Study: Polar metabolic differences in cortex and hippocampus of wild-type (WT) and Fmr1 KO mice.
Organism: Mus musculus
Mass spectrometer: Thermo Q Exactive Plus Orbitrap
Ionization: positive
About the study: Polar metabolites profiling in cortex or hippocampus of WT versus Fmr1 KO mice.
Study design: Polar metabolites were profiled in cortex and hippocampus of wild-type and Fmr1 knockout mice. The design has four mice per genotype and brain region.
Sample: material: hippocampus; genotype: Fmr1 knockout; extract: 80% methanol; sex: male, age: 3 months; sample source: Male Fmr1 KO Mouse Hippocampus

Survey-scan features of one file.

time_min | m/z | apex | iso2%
9.13 | 378.071 | 1.9e5 | -
9.13 | 618.449 | 1.8e5 | -
9.13 | 264.039 | 1.6e5 | -
9.13 | 96.045 | 1.4e5 | -
9.16 | 617.823 | 4.6e5 | -
9.16 | 271.104 | 2.4e5 | -
9.16 | 706.511 | 1.9e5 | -
9.16 | 746.300 | 1.9e5 | -
9.16 | 422.105 | 1.2e5 | -
9.16 | 197.041 | 1.2e5 | -
9.18 | 173.021 | 4.3e5 | -
9.18 | 188.055 | 2.8e5 | -
9.18 | 249.063 | 2.8e5 | -
9.18 | 114.111 | 1.7e5 | -
9.18 | 360.060 | 1.7e5 | -
9.18 | 274.092 | 1.6e5 | -
9.18 | 880.927 | 1.6e5 | -
9.18 | 323.002 | 1.5e5 | -
9.18 | 450.005 | 1.1e5 | -
9.21 | 618.199 | 4.9e5 | -
9.21 | 799.191 | 2.7e5 | -
9.21 | 705.939 | 2.5e5 | -
9.21 | 310.113 | 2.3e5 | -
9.21 | 408.090 | 2.0e5 | -
9.21 | 292.102 | 1.8e5 | -
9.21 | 458.080 | 1.6e5 | -
9.21 | 239.149 | 1.3e5 | -
9.21 | 124.087 | 1.2e5 | -
9.21 | 630.071 | 1.2e5 | -
9.23 | 194.118 | 3.3e5 | -
9.23 | 215.154 | 3.1e5 | -
9.23 | 113.000 | 2.8e5 | -
9.23 | 270.100 | 2.3e5 | -
9.23 | 615.154 | 1.7e5 | -
9.23 | 405.009 | 1.7e5 | -
9.23 | 297.034 | 1.6e5 | -
9.23 | 141.139 | 1.4e5 | -
9.23 | 187.001 | 1.2e5 | -
9.23 | 97.992 | 9.9e4 | -
9.23 | 417.377 | 8.2e4 | -
9.25 | 97.029 | 4.2e5 | -
9.25 | 245.113 | 3.1e5 | -
9.25 | 215.103 | 1.5e5 | -
9.25 | 168.066 | 1.4e5 | -
9.25 | 172.116 | 9.0e4 | -
9.25 | 287.123 | 8.7e4 | -
9.28 | 799.296 | 1.9e5 | -
9.28 | 347.025 | 1.4e5 | -
9.28 | 184.181 | 8.1e4 | -
9.28 | 213.016 | 7.9e4 | -
9.30 | 146.027 | 3.3e5 | -
9.30 | 282.118 | 2.0e5 | -
9.30 | 722.934 | 2.0e5 | -
9.30 | 129.055 | 1.4e5 | -
9.33 | 205.082 | 2.4e5 | -
9.33 | 171.005 | 1.2e5 | -
9.33 | 320.110 | 9.0e4 | -
9.33 | 260.053 | 7.5e4 | -
9.33 | 159.149 | 6.8e4 | -
9.35 | 202.180 | 1.8e5 | -
9.35 | 798.875 | 1.2e5 | -
9.35 | 213.160 | 7.0e4 | -
9.37 | 97.076 | 1.6e5 | -
9.37 | 466.062 | 9.9e4 | -
9.37 | 129.139 | 9.7e4 | -
9.37 | 162.112 | 9.2e4 | -
9.40 | 759.281 | 2.0e5 | -
9.40 | 798.980 | 1.3e5 | -
9.40 | 371.036 | 1.1e5 | -
9.40 | 234.077 | 9.6e4 | -
9.42 | 214.091 | 5.0e5 | -
9.42 | 148.071 | 2.0e5 | -
9.42 | 892.917 | 1.7e5 | -
9.42 | 191.066 | 1.6e5 | -
9.42 | 759.231 | 1.3e5 | -
9.42 | 343.012 | 1.2e5 | -
9.42 | 84.081 | 1.1e5 | -
9.42 | 175.083 | 8.7e4 | -
9.42 | 259.129 | 8.5e4 | -
9.45 | 164.008 | 4.8e5 | -
9.45 | 262.103 | 3.1e5 | -
9.45 | 220.004 | 2.8e5 | -
9.45 | 305.027 | 2.5e5 | -
9.45 | 799.138 | 2.4e5 | -
9.45 | 843.312 | 2.1e5 | -
9.45 | 205.022 | 1.5e5 | -
9.45 | 120.966 | 1.4e5 | -
9.45 | 179.982 | 8.1e4 | -
9.45 | 284.961 | 6.6e4 | -
9.47 | 723.173 | 1.8e5 | -
9.47 | 689.279 | 1.3e5 | -
9.49 | 490.073 | 4.1e5 | -
9.49 | 424.064 | 1.8e5 | -
9.49 | 723.078 | 1.4e5 | -
9.49 | 892.976 | 1.2e5 | -
9.49 | 933.718 | 7.6e4 | -
9.52 | 722.982 | 2.1e5 | -
9.52 | 843.368 | 1.7e5 | -
9.52 | 799.241 | 1.5e5 | -
9.52 | 723.223 | 1.2e5 | -
9.52 | 205.086 | 9.0e4 | -
9.52 | 171.100 | 7.1e4 | -
9.54 | 759.080 | 2.1e5 | -
9.54 | 235.092 | 2.1e5 | -
9.54 | 384.115 | 1.9e5 | -
9.54 | 330.129 | 1.1e5 | -
9.54 | 422.978 | 1.0e5 | -
9.57 | 843.478 | 2.5e5 | -
9.57 | 759.181 | 1.9e5 | -
9.57 | 799.083 | 1.8e5 | -
9.57 | 988.646 | 7.6e4 | -
9.57 | 589.029 | 7.5e4 | -
9.59 | 545.987 | 1.5e5 | -
9.59 | 299.970 | 1.3e5 | -
9.62 | 247.129 | 2.8e5 | -
9.62 | 338.076 | 2.2e5 | -
9.62 | 276.084 | 2.1e5 | -
9.62 | 241.049 | 1.5e5 | -
9.64 | 384.150 | 1.7e5 | -
9.64 | 144.102 | 1.6e5 | -
9.64 | 702.674 | 1.3e5 | -
9.64 | 379.936 | 1.1e5 | -
9.64 | 293.098 | 1.0e5 | -
9.64 | 372.045 | 7.7e4 | -
9.66 | 502.945 | 2.2e5 | -
9.66 | 893.094 | 1.4e5 | -
9.66 | 221.077 | 1.3e5 | -
9.66 | 722.935 | 1.2e5 | -
9.66 | 892.857 | 8.8e4 | -
9.69 | 158.951 | 9.4e4 | -
9.69 | 172.169 | 6.6e4 | -
9.71 | 176.961 | 5.4e5 | -
9.71 | 459.902 | 3.0e5 | -
9.71 | 203.007 | 2.1e5 | -
9.71 | 248.088 | 1.4e5 | -
9.71 | 481.885 | 8.0e4 | -
9.71 | 177.958 | 7.1e4 | -
9.71 | 166.086 | 5.7e4 | -
9.74 | 735.802 | 1.5e5 | -
9.74 | 103.956 | 1.3e5 | -
9.74 | 279.093 | 1.1e5 | -
9.74 | 161.980 | 9.3e4 | -
9.74 | 105.954 | 8.2e4 | -
9.76 | 146.980 | 3.6e5 | -
9.76 | 124.059 | 1.8e5 | -
9.76 | 746.219 | 9.0e4 | -
9.76 | 132.089 | 8.3e4 | -
9.76 | 688.973 | 7.9e4 | -
9.78 | 256.928 | 2.5e5 | -
9.78 | 828.757 | 1.3e5 | -
9.78 | 414.884 | 1.2e5 | -
9.78 | 109.029 | 9.8e4 | -
9.78 | 224.078 | 9.6e4 | -
9.78 | 259.957 | 8.9e4 | -
9.81 | 416.860 | 4.5e5 | -
9.81 | 285.121 | 3.7e5 | -
9.81 | 336.894 | 3.0e5 | -
9.81 | 268.103 | 2.4e5 | -
9.81 | 243.026 | 1.4e5 | -
9.81 | 702.722 | 1.1e5 | -
9.81 | 306.095 | 9.8e4 | -
9.83 | 710.507 | 4.0e5 | -
9.83 | 621.819 | 2.7e5 | -
9.83 | 335.073 | 2.5e5 | -
9.83 | 772.640 | 2.1e5 | -
9.83 | 438.842 | 1.5e5 | -
9.83 | 131.118 | 1.2e5 | -
9.86 | 75.100 | 2.2e5 | -
9.86 | 813.200 | 1.9e5 | -
9.86 | 216.087 | 1.9e5 | -
9.86 | 171.005 | 9.1e4 | -
9.88 | 621.694 | 5.4e5 | -
9.88 | 112.051 | 5.4e5 | -
9.88 | 736.040 | 3.6e5 | -
9.88 | 772.791 | 3.1e5 | -
9.88 | 736.183 | 3.1e5 | -
9.88 | 773.040 | 1.5e5 | -
9.90 | 988.525 | 2.5e5 | -
9.90 | 151.096 | 1.6e5 | -
9.90 | 219.005 | 1.4e5 | -
9.90 | 212.091 | 1.3e5 | -
9.90 | 309.075 | 9.5e4 | -
9.93 | 104.102 | 3.7e5 | -
9.93 | 437.133 | 2.7e5 | -
9.93 | 933.609 | 1.4e5 | -
9.93 | 346.041 | 1.1e5 | -
9.93 | 150.027 | 9.4e4 | -
9.95 | 828.423 | 3.8e5 | -
9.95 | 702.493 | 2.3e5 | -
9.95 | 772.842 | 2.2e5 | -
9.95 | 736.087 | 2.1e5 | -
9.95 | 316.079 | 2.0e5 | -
9.95 | 273.037 | 9.5e4 | -
9.98 | 772.692 | 3.3e5 | -
9.98 | 766.287 | 1.3e5 | -
10.00 | 709.648 | 5.1e5 | -
10.00 | 702.765 | 2.6e5 | -
10.00 | 813.461 | 2.4e5 | -
10.00 | 702.400 | 1.9e5 | -
10.00 | 191.066 | 1.7e5 | -
10.00 | 702.356 | 1.6e5 | -
10.00 | 621.945 | 1.6e5 | -
10.00 | 988.939 | 1.2e5 | -
10.00 | 654.060 | 1.1e5 | -
10.00 | 212.085 | 8.0e4 | -
10.02 | 529.971 | 2.4e5 | -
10.02 | 988.762 | 1.9e5 | -
10.02 | 933.941 | 1.4e5 | -
10.02 | 107.049 | 1.1e5 | -
10.02 | 214.099 | 9.9e4 | -
10.05 | 702.629 | 3.2e5 | -
10.05 | 702.447 | 2.6e5 | -
10.05 | 736.134 | 1.9e5 | -
10.05 | 813.359 | 1.8e5 | -
10.05 | 244.066 | 1.8e5 | -
10.05 | 106.114 | 1.6e5 | -
10.05 | 176.038 | 1.4e5 | -
10.05 | 104.142 | 1.3e5 | -
10.07 | 103.062 | 5.5e5 | -
10.07 | 359.085 | 4.0e5 | -
10.07 | 827.921 | 3.5e5 | -
10.07 | 562.155 | 2.3e5 | -
10.07 | 104.115 | 2.3e5 | -
10.07 | 988.821 | 1.9e5 | -
10.07 | 303.047 | 1.3e5 | -
10.09 | 422.036 | 3.6e5 | -
10.09 | 621.068 | 3.6e5 | -
10.09 | 735.897 | 3.4e5 | -
10.09 | 827.754 | 2.3e5 | -
10.09 | 584.089 | 1.9e5 | -
10.09 | 152.071 | 1.1e5 | -
10.12 | 102.055 | 5.7e5 | -
10.12 | 137.046 | 5.2e5 | -
10.12 | 772.791 | 2.9e5 | -
10.12 | 710.649 | 2.9e5 | -
10.12 | 933.830 | 2.9e5 | -
10.12 | 772.541 | 1.9e5 | -
10.12 | 225.131 | 1.8e5 | -
10.12 | 813.411 | 1.8e5 | -
10.12 | 122.071 | 1.2e5 | -
10.14 | 735.991 | 5.0e5 | -
10.14 | 122.081 | 3.4e5 | -
10.14 | 702.538 | 2.1e5 | -
10.17 | 291.130 | 5.0e5 | -
10.17 | 736.087 | 2.7e5 | -
10.17 | 744.082 | 1.9e5 | -
10.17 | 406.013 | 1.1e5 | -
10.19 | 735.944 | 4.0e5 | -
10.19 | 408.161 | 3.5e5 | -
10.21 | 735.800 | 2.8e5 | -
10.21 | 265.112 | 2.6e5 | -
10.21 | 212.091 | 1.6e5 | -
10.21 | 190.107 | 1.3e5 | -
10.21 | 759.131 | 1.3e5 | -
10.21 | 102.128 | 1.2e5 | -
10.21 | 205.118 | 1.0e5 | -
10.24 | 735.849 | 2.9e5 | -
10.26 | 104.112 | 4.2e5 | -
10.26 | 672.123 | 2.2e5 | -
10.26 | 200.201 | 1.4e5 | -
10.26 | 346.125 | 1.0e5 | -
10.26 | 135.030 | 9.8e4 | -
10.29 | 772.741 | 2.0e5 | -
10.29 | 702.447 | 1.3e5 | -
10.29 | 171.138 | 8.6e4 | -
10.31 | 386.047 | 4.3e5 | -
10.31 | 727.122 | 3.0e5 | -
10.31 | 237.164 | 1.7e5 | -
10.31 | 668.155 | 1.5e5 | -
10.31 | 688.971 | 1.4e5 | -
10.31 | 442.042 | 1.3e5 | -
10.31 | 144.138 | 9.3e4 | -
10.31 | 402.021 | 9.2e4 | -
10.31 | 89.060 | 8.8e4 | -
10.31 | 85.048 | 7.7e4 | -
10.33 | 702.583 | 2.4e5 | -
10.33 | 286.958 | 9.7e4 | -
10.33 | 150.027 | 9.5e4 | -
10.36 | 158.045 | 4.6e5 | -
10.36 | 269.077 | 3.3e5 | -
10.36 | 243.074 | 3.2e5 | -
10.36 | 241.082 | 2.7e5 | -
10.36 | 702.675 | 2.3e5 | -
10.36 | 427.095 | 2.2e5 | -
10.36 | 84.081 | 1.3e5 | -
10.36 | 245.077 | 1.1e5 | -
10.36 | 128.071 | 1.1e5 | -
10.36 | 417.377 | 1.1e5 | -
10.36 | 813.307 | 1.0e5 | -
10.38 | 215.154 | 3.8e5 | -
10.38 | 136.039 | 1.0e5 | -
10.41 | 328.083 | 4.2e5 | -
10.41 | 263.087 | 4.0e5 | -
10.41 | 736.039 | 2.0e5 | -
10.41 | 988.996 | 1.3e5 | -
10.41 | 305.080 | 1.2e5 | -
10.41 | 772.590 | 1.0e5 | -
10.41 | 145.097 | 9.9e4 | -
10.41 | 278.063 | 8.5e4 | -
10.41 | 702.538 | 8.2e4 | -
10.43 | 772.892 | 1.3e5 | -
10.43 | 987.523 | 1.1e5 | -
10.43 | 206.152 | 8.8e4 | -
10.43 | 378.186 | 8.6e4 | -
10.43 | 205.086 | 8.4e4 | -
10.45 | 689.124 | 1.8e5 | -
10.45 | 140.995 | 1.6e5 | -
10.45 | 107.049 | 1.2e5 | -
10.45 | 672.168 | 1.0e5 | -
10.45 | 262.040 | 9.8e4 | -
10.48 | 187.000 | 2.9e5 | -
10.48 | 212.085 | 6.4e4 | -
10.50 | 262.139 | 1.2e5 | -
10.50 | 306.094 | 1.1e5 | -
10.53 | 667.083 | 1.4e5 | -
10.53 | 243.026 | 1.2e5 | -
10.53 | 208.982 | 9.2e4 | -
10.53 | 284.961 | 7.7e4 | -
10.55 | 291.082 | 1.4e5 | -
10.55 | 336.140 | 1.3e5 | -
10.55 | 171.100 | 6.9e4 | -
10.55 | 339.264 | 5.1e4 | -
10.58 | 142.948 | 8.7e4 | -
10.58 | 987.643 | 7.7e4 | -
10.58 | 128.107 | 6.1e4 | -
10.60 | 137.046 | 8.9e4 | -
10.60 | 120.102 | 6.6e4 | -
10.60 | 339.014 | 6.5e4 | -
10.60 | 241.155 | 4.8e4 | -
10.62 | 283.019 | 2.8e5 | -
10.62 | 290.146 | 1.0e5 | -
10.62 | 124.087 | 7.3e4 | -
10.62 | 94.066 | 6.4e4 | -
10.62 | 125.071 | 6.3e4 | -
10.62 | 213.160 | 6.2e4 | -
10.62 | 80.050 | 5.4e4 | -
10.65 | 194.085 | 1.8e5 | -
10.65 | 131.162 | 6.2e4 | -
10.67 | 158.165 | 6.3e4 | -
10.67 | 172.169 | 6.1e4 | -
10.70 | 932.772 | 1.3e5 | -
10.70 | 301.152 | 8.6e4 | -
10.70 | 134.118 | 7.8e4 | -
10.70 | 112.095 | 5.3e4 | -
10.72 | 840.501 | 1.4e5 | -
10.72 | 112.112 | 9.8e4 | -
10.72 | 120.089 | 6.6e4 | -
10.75 | 377.001 | 1.1e5 | -
10.75 | 214.099 | 7.9e4 | -
10.77 | 651.114 | 1.1e5 | -
10.77 | 735.803 | 9.4e4 | -
10.77 | 89.060 | 7.8e4 | -
10.77 | 116.107 | 7.6e4 | -
10.79 | 635.142 | 5.1e5 | -
10.79 | 840.649 | 8.2e4 | -
10.79 | 168.990 | 7.4e4 | -
10.82 | 484.117 | 1.2e5 | -
10.84 | 183.186 | 2.9e5 | -
10.84 | 238.038 | 2.4e5 | -
10.84 | 279.093 | 1.6e5 | -
10.84 | 308.082 | 1.5e5 | -
10.84 | 932.831 | 1.3e5 | -
10.84 | 250.051 | 1.3e5 | -
10.84 | 129.139 | 9.5e4 | -
10.84 | 96.045 | 9.4e4 | -
10.84 | 152.071 | 8.9e4 | -
10.84 | 159.100 | 7.4e4 | -
10.84 | 120.102 | 7.0e4 | -
10.84 | 179.126 | 7.0e4 | -
10.84 | 931.160 | 5.9e4 | -
10.87 | 669.079 | 9.0e4 | -
10.87 | 172.116 | 8.3e4 | -
10.87 | 76.076 | 7.2e4 | -
10.89 | 111.044 | 6.6e4 | -
10.89 | 935.994 | 6.1e4 | -
10.92 | 375.223 | 1.5e5 | -
10.92 | 259.021 | 8.7e4 | -
10.92 | 214.099 | 7.0e4 | -
10.94 | 284.197 | 1.8e5 | -
10.94 | 134.045 | 6.3e4 | -
10.96 | 188.115 | 2.1e5 | -
10.96 | 735.847 | 8.9e4 | -
10.99 | 245.077 | 3.3e5 | -
10.99 | 263.087 | 3.1e5 | -
10.99 | 883.892 | 1.8e5 | -
10.99 | 324.217 | 8.1e4 | -
10.99 | 127.039 | 7.7e4 | -
10.99 | 428.275 | 6.8e4 | -
10.99 | 243.026 | 6.0e4 | -
11.01 | 298.187 | 3.6e5 | -
11.01 | 249.072 | 2.7e5 | -
11.01 | 266.966 | 9.9e4 | -
11.01 | 164.128 | 8.1e4 | -
11.01 | 213.160 | 6.0e4 | -
11.04 | 934.608 | 1.2e5 | -
11.04 | 103.087 | 1.0e5 | -
11.04 | 80.050 | 5.6e4 | -
11.06 | 152.057 | 3.0e5 | -
11.06 | 466.014 | 2.3e5 | -
11.06 | 932.222 | 7.4e4 | -
